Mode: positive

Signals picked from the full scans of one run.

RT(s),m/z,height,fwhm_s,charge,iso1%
4,214.921,3.8e4,17,-,-
11,214.094,6.5e4,2,-,-
15,214.094,6.3e4,3,-,-
16,259.143,2.5e4,3,-,-
16,139.990,2.0e4,2,-,-
16,295.123,5.2e4,2,1,9
16,305.151,3.9e4,2,1,10
16,301.115,1.4e4,1,-,-
16,203.225,1.7e5,3,1,10
16,265.146,3.2e4,2,-,-
17,129.139,4.9e4,3,1,7
17,112.113,3.0e4,3,1,8
17,146.166,2.3e4,2,1,9
18,187.057,6.4e4,2,1,16
18,257.979,4.0e4,2,-,-
18,273.955,2.7e4,1,-,-
18,128.021,2.2e5,2,-,-
18,110.009,1.1e5,2,1,12
18,242.002,7.7e4,2,-,-
18,123.041,5.7e4,2,-,-
18,260.014,3.7e4,2,-,-
18,301.040,3.2e4,1,-,-
18,169.047,2.4e4,1,-,-
18,223.990,2.2e4,2,-,-
18,244.002,2.1e4,2,-,-
18,141.052,2.1e4,1,-,-
18,146.031,1.7e4,2,-,-
18,151.036,1.5e4,2,1,17
19,130.087,1.7e5,1,1,5
19,147.113,4.7e4,1,-,-
19,84.080,1.7e4,1,-,-
19,191.080,1.9e5,2,1,6
19,427.157,3.6e4,1,-,-
19,236.073,3.3e4,3,-,-
19,288.923,3.2e4,1,1,8
19,389.024,2.5e4,1,-,-
19,443.132,2.4e4,1,-,-
19,404.997,2.1e4,1,-,-
19,169.096,1.9e4,1,-,-
20,207.053,1.3e5,1,-,-
20,343.029,1.2e5,1,1,7
20,327.056,8.5e4,1,1,7
20,223.026,5.4e4,1,-,-
20,546.995,5.1e4,1,-,-
20,359.003,5.0e4,2,-,-
20,562.969,3.9e4,1,-,-
20,304.897,2.8e4,1,-,-
20,531.019,2.6e4,1,1,12
20,479.007,2.4e4,1,-,-
20,200.042,2.1e4,2,-,-
20,494.981,1.8e4,2,-,-
20,320.872,1.6e4,2,-,-
20,614.983,1.5e4,1,-,-
20,242.929,1.5e5,1,-,-
20,258.903,1.2e5,1,-,-
20,462.868,1.2e5,1,-,-
20,446.894,1.1e5,1,-,-
20,394.878,7.5e4,1,1,4
20,378.904,7.1e4,1,1,5
20,478.842,6.8e4,1,-,-
20,122.924,6.6e4,1,-,-
20,274.877,5.8e4,1,-,-
20,219.083,5.5e4,2,-,-
20,530.857,5.1e4,1,1,5
20,598.843,4.9e4,2,-,-
20,158.965,4.9e4,2,-,-
20,514.883,4.5e4,1,-,-
20,582.870,4.0e4,1,-,-
20,666.832,3.8e4,1,-,-
20,430.919,3.7e4,1,-,-
20,734.821,3.5e4,1,-,-
20,190.913,3.5e4,1,-,-
20,410.853,3.2e4,1,-,-
20,614.818,3.1e4,1,-,-
20,546.831,3.0e4,1,-,-
20,650.860,2.8e4,1,-,-
20,802.808,2.6e4,1,-,-
20,750.794,2.6e4,1,-,-
20,216.017,2.6e4,2,-,-
20,362.930,2.6e4,2,-,-
20,682.807,2.5e4,1,-,-
20,818.784,2.1e4,1,-,-
20,106.950,2.0e4,1,-,-
20,326.890,1.8e4,1,-,-
20,206.889,1.7e4,1,-,-
20,371.035,1.7e4,2,-,-
20,494.815,1.5e4,1,-,-
20,498.906,1.5e4,1,-,-
20,886.771,1.5e4,1,-,-
20,464.866,1.5e4,1,-,-
20,235.059,9.2e4,2,-,-
21,251.032,2.6e4,2,-,-
21,223.947,2.2e4,2,-,-
21,207.973,1.6e4,1,-,-
21,296.069,2.3e4,1,-,-
21,104.108,9.3e5,3,1,4
21,175.122,4.9e5,2,1,6
21,203.054,4.0e5,2,1,5
21,206.057,7.1e4,2,-,-
21,222.031,5.4e4,1,-,-
